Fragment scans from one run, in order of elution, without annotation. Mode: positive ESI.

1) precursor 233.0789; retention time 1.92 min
98.0740;42% | 116.0708;71% | 145.0289;87% | 208.9989;67% | 214.1098;100%

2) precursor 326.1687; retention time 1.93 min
96.0438;15% | 100.1091;26% | 156.0792;31% | 177.0950;22% | 181.1571;29% | 185.1497;19% | 202.0886;27% | 213.1346;31% | 234.0677;24% | 236.1859;20% | 250.0869;28% | 253.1567;20% | 261.1507;22% | 262.1414;37% | 267.2696;16% | 280.1354;61% | 280.1673;100% | 281.1620;26% | 299.1284;20% | 303.3002;18% | 324.2974;16% | 326.1659;81%

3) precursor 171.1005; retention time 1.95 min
170.0491;10% | 171.0607;15% | 171.1008;100%

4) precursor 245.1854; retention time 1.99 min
85.0273;30% | 99.0483;36% | 112.0751;35% | 132.0336;16% | 155.0497;34% | 167.0692;21% | 171.0666;15% | 175.1049;21% | 187.0970;29% | 210.1478;13% | 211.9472;8% | 212.0572;5% | 219.1387;19% | 227.0837;29% | 245.1823;100%

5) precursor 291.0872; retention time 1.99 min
108.0893;14% | 123.0500;43% | 130.0475;10% | 139.0415;76% | 140.0437;32% | 147.0361;18% | 165.0469;18% | 174.0998;18% | 176.0609;11% | 178.0556;13% | 205.0956;10% | 207.0703;19% | 237.1432;11% | 246.1644;11% | 255.0591;13% | 255.1383;12% | 271.1659;10% | 272.1808;10% | 273.0839;13% | 274.1366;13% | 286.1544;12% | 291.0911;100%

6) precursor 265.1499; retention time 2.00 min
89.0228;56% | 116.0753;35% | 120.0865;100% | 121.0660;67% | 159.0766;71% | 161.0951;47% | 166.0975;48% | 175.0718;37% | 187.1119;52% | 205.0839;43% | 225.1203;38% | 248.1600;63% | 258.1226;38% | 259.1297;47%

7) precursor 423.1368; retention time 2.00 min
123.0483;70% | 139.0363;31% | 153.0659;12% | 165.0500;100% | 169.0409;16% | 176.1038;14% | 179.0682;41% | 212.0939;14% | 223.0961;47% | 225.1072;25% | 250.0606;19% | 258.1014;15% | 259.0388;10% | 271.0812;21% | 284.1203;17% | 291.0795;94% | 292.0900;57% | 295.1884;12% | 314.1954;16% | 397.9987;11% | 408.2764;11% | 421.1514;16%

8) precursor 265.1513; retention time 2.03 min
89.0342;43% | 103.0335;42% | 110.0690;35% | 116.0747;68% | 120.0791;100% | 133.0809;52% | 146.0643;41% | 155.0785;45% | 166.0837;33% | 166.1085;38% | 179.1031;78% | 197.1707;38% | 219.1436;43% | 220.1544;45% | 222.9961;43% | 230.0922;33% | 231.1331;41% | 249.1067;35% | 249.1408;92% | 254.0199;35% | 260.1995;45% | 263.1850;43%

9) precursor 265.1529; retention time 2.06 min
119.0844;15% | 120.0654;11% | 120.0821;12% | 131.9742;12% | 135.1240;13% | 161.0969;8% | 166.0843;56% | 168.0703;8% | 175.0780;10% | 187.1097;9% | 204.0753;7% | 218.9850;8% | 220.1386;13% | 229.1243;9% | 231.1391;10% | 241.1113;7% | 247.1328;15% | 249.1474;9% | 251.1116;12% | 263.1332;7% | 263.2052;10% | 265.1509;100%

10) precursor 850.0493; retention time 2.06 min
221.9482;5% | 225.0844;5% | 227.9253;7% | 245.9408;8% | 254.9742;4% | 268.0629;4% | 319.9335;12% | 359.9495;5% | 431.9537;4% | 434.9662;4% | 543.9578;8% | 635.9656;5% | 656.9833;6% | 675.9751;24% | 676.9639;6% | 808.0048;100% | 809.0127;25% | 810.0206;5% | 850.0587;39%

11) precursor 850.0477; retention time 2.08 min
155.0363;7% | 175.9893;7% | 215.9724;7% | 246.9275;7% | 278.9618;7% | 286.0883;6% | 289.9539;7% | 299.9214;6% | 299.9457;6% | 319.9236;9% | 381.9593;6% | 391.9395;6% | 410.9511;6% | 451.9645;6% | 500.9963;7% | 563.9574;6% | 583.9831;6% | 675.9904;20% | 676.9841;7% | 807.9988;100% | 808.9894;18% | 850.0514;79%

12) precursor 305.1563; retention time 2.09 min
101.0563;5% | 137.0564;21% | 138.0625;6% | 159.0725;9% | 167.0706;14% | 168.0719;11% | 185.0052;8% | 201.1264;5% | 235.1251;8% | 241.0899;10% | 265.1346;3% | 269.1276;8% | 274.1225;7% | 300.1375;3% | 303.2018;13% | 303.2356;6% | 305.1601;100%

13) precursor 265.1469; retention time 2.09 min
85.0678;14% | 116.0736;34% | 146.0847;28% | 149.1206;51% | 152.0382;36% | 153.0928;36% | 161.0619;26% | 166.0850;100% | 166.1177;40% | 167.0785;36% | 171.1134;24% | 172.0810;11% | 179.1021;30% | 182.0998;46% | 196.0876;45% | 209.0823;44% | 211.1142;43% | 213.1239;36% | 221.1770;35% | 247.1248;36% | 248.1359;30% | 263.1391;42%

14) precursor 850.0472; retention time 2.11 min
188.0690;5% | 215.0765;5% | 246.9248;5% | 247.9381;5% | 249.9074;6% | 254.9668;6% | 268.9298;5% | 299.9188;5% | 307.0037;6% | 319.9319;7% | 339.0335;5% | 369.1168;5% | 411.9845;7% | 505.1922;5% | 563.9643;5% | 564.9623;6% | 635.9607;11% | 655.9775;10% | 675.9822;13% | 808.0045;100% | 809.0161;24% | 850.0498;35%

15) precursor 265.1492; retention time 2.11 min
116.0734;16% | 117.0736;12% | 120.0801;11% | 160.1223;4% | 166.0838;17% | 168.0929;11% | 173.0946;15% | 173.1269;14% | 175.0711;18% | 183.0609;20% | 185.0930;13% | 189.0471;12% | 217.1251;9% | 235.1285;7% | 242.9139;17% | 255.1432;15% | 263.1435;13% | 265.1502;100%

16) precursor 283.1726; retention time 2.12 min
89.0630;76% | 97.1011;42% | 98.9766;29% | 99.0464;26% | 123.1198;36% | 141.0910;28% | 157.1212;65% | 167.0719;67% | 169.1557;26% | 177.1145;95% | 181.0563;41% | 217.1909;32% | 225.2113;28% | 231.2032;25% | 241.0986;38% | 243.1350;30% | 243.2359;100% | 247.2507;49% | 257.1266;29% | 267.1696;32% | 271.0822;36% | 281.1341;28%

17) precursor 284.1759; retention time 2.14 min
114.0734;96% | 116.0737;100% | 139.1130;72% | 163.1462;72% | 169.1243;62% | 169.1545;74% | 171.0987;57% | 179.0017;79% | 184.1026;86% | 187.9510;76% | 188.0722;71% | 195.2103;87% | 207.2151;62% | 220.2122;88% | 228.2049;62% | 240.1569;72% | 243.2308;87% | 244.1441;80% | 261.2616;100% | 265.1461;61% | 268.0910;66% | 282.2554;68%

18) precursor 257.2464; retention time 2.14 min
123.0815;41% | 126.1364;45% | 151.0352;51% | 156.1385;62% | 164.0687;14% | 165.0949;57% | 176.0803;65% | 200.1331;86% | 200.1731;62% | 205.0067;60% | 231.0860;72% | 231.1063;64% | 239.1242;13% | 240.1256;54% | 241.1203;57% | 241.1436;100%

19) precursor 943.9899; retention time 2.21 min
136.0780;100% | 197.0921;48% | 291.0863;40% | 313.0044;48% | 331.1466;47% | 373.9657;78% | 401.0370;41% | 417.1516;45% | 443.9893;49% | 464.2350;52% | 501.1651;70% | 505.1871;36% | 571.1954;28% | 595.9423;31% | 599.1077;17% | 621.9135;41% | 627.0832;62% | 636.1926;25% | 734.1916;24%

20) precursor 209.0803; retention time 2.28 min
149.0641;13% | 151.0787;10% | 167.0386;14% | 177.0533;11% | 179.1177;10% | 190.1100;10% | 194.0535;29% | 204.0087;10% | 209.0831;100%

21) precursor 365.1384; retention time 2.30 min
165.0853;18% | 167.0729;36% | 173.0497;9% | 176.1170;5% | 201.1221;7% | 205.1039;11% | 206.0704;7% | 208.0523;9% | 209.0851;12% | 231.1181;7% | 250.1351;10% | 253.0963;10% | 266.0873;11% | 291.2233;7% | 293.1613;9% | 298.8698;7% | 325.1565;9% | 333.1340;7% | 342.1658;11% | 345.1338;12% | 363.1644;48% | 365.1391;100%

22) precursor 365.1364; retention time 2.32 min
106.0504;11% | 110.0758;17% | 121.0450;11% | 181.0651;11% | 181.0931;12% | 188.1579;12% | 205.0922;7% | 223.0694;9% | 241.1068;8% | 289.1940;9% | 304.1345;6% | 304.1698;12% | 305.1579;7% | 313.1122;13% | 319.1943;9% | 343.1942;7% | 349.2360;12% | 352.1070;8% | 360.2657;9% | 363.0930;9% | 363.1602;100% | 365.1350;70%

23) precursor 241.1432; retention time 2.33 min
96.0870;14% | 149.1307;11% | 171.1338;20% | 179.1058;10% | 181.0825;14% | 189.0950;12% | 197.1323;37% | 205.1224;12% | 205.1832;11% | 221.1473;19% | 225.1107;14% | 225.1459;13% | 241.1421;100%

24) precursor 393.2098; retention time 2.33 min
100.0762;5% | 120.0789;11% | 134.0462;5% | 157.1045;7% | 165.0995;5% | 166.0834;12% | 185.9992;7% | 195.9834;5% | 211.0263;5% | 231.1041;6% | 233.0781;7% | 237.1199;7% | 245.1857;6% | 248.9882;6% | 272.1103;7% | 277.1461;6% | 302.1884;7% | 307.1344;5% | 347.1819;6% | 391.2305;5% | 391.2815;8% | 393.2092;100%

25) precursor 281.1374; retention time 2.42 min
95.0863;11% | 109.1054;16% | 121.0796;15% | 149.0256;13% | 163.0724;13% | 183.1078;3% | 188.0687;12% | 195.0643;7% | 206.0831;12% | 215.0003;9% | 220.0671;11% | 226.0887;10% | 263.1007;10% | 264.1810;17% | 265.1473;22% | 265.2465;3% | 281.1412;100%

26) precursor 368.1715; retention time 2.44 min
113.0611;14% | 117.0895;11% | 141.0661;13% | 176.0373;9% | 179.0610;14% | 181.0901;9% | 193.1471;9% | 204.9963;10% | 238.1704;9% | 248.0961;6% | 304.0072;14% | 310.1322;11% | 317.2044;12% | 324.1754;16% | 331.1100;9% | 349.1917;18% | 351.1329;10% | 351.1968;9% | 364.1305;11% | 366.1328;18% | 366.1713;12% | 368.1712;100%

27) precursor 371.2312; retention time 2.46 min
89.0639;34% | 114.0612;10% | 125.0623;11% | 133.0883;42% | 148.1271;13% | 175.1027;13% | 177.1132;48% | 195.0364;11% | 196.1170;10% | 199.0970;15% | 205.1398;10% | 221.1472;19% | 222.1464;12% | 236.0690;12% | 251.1134;12% | 277.1769;17% | 327.1047;12% | 351.1776;10% | 368.1194;10% | 369.1382;13% | 369.1816;18% | 371.2323;100%

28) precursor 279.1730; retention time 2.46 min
86.0967;19% | 87.0998;23% | 107.0454;18% | 120.0838;50% | 123.0889;12% | 132.0946;11% | 166.0832;11% | 167.0716;11% | 175.1452;10% | 195.0666;13% | 209.9610;17% | 216.9927;9% | 227.0427;11% | 233.1734;14% | 234.1472;16% | 235.0893;10% | 261.1281;11% | 261.1574;14% | 261.2608;20% | 263.1613;19% | 277.1067;12% | 279.1703;100%

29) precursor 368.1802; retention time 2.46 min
113.0623;85% | 136.0788;100% | 160.1001;52% | 163.0553;45% | 173.1274;54% | 176.0764;46% | 221.1516;42% | 237.0784;58% | 252.0781;39% | 305.1474;36% | 306.1651;61% | 308.1859;36% | 309.1618;47% | 312.1126;38% | 317.1813;31% | 322.1878;31% | 330.1842;36% | 333.1612;36% | 341.2586;73% | 351.1518;32% | 366.1659;51% | 366.1889;63%

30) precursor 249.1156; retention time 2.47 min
112.0978;8% | 115.0479;9% | 124.0880;11% | 131.0896;9% | 159.0838;7% | 165.0697;9% | 178.0612;12% | 179.0273;6% | 181.0892;8% | 186.0844;12% | 187.0779;16% | 189.0837;13% | 201.0011;11% | 205.1211;7% | 216.0968;9% | 217.0831;8% | 220.1145;9% | 231.0909;11% | 231.1055;10% | 233.1116;16% | 241.0510;13% | 249.1163;100%

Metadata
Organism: Homo sapiens
Instrument: maXis
Preparation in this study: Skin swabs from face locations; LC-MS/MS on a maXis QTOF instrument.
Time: day 1, 4 hours after first use
Treatment: Colgate facial cleanser
Material: facial skin swab
Title: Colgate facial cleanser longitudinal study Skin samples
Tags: Facial cleanser, skin, temporal
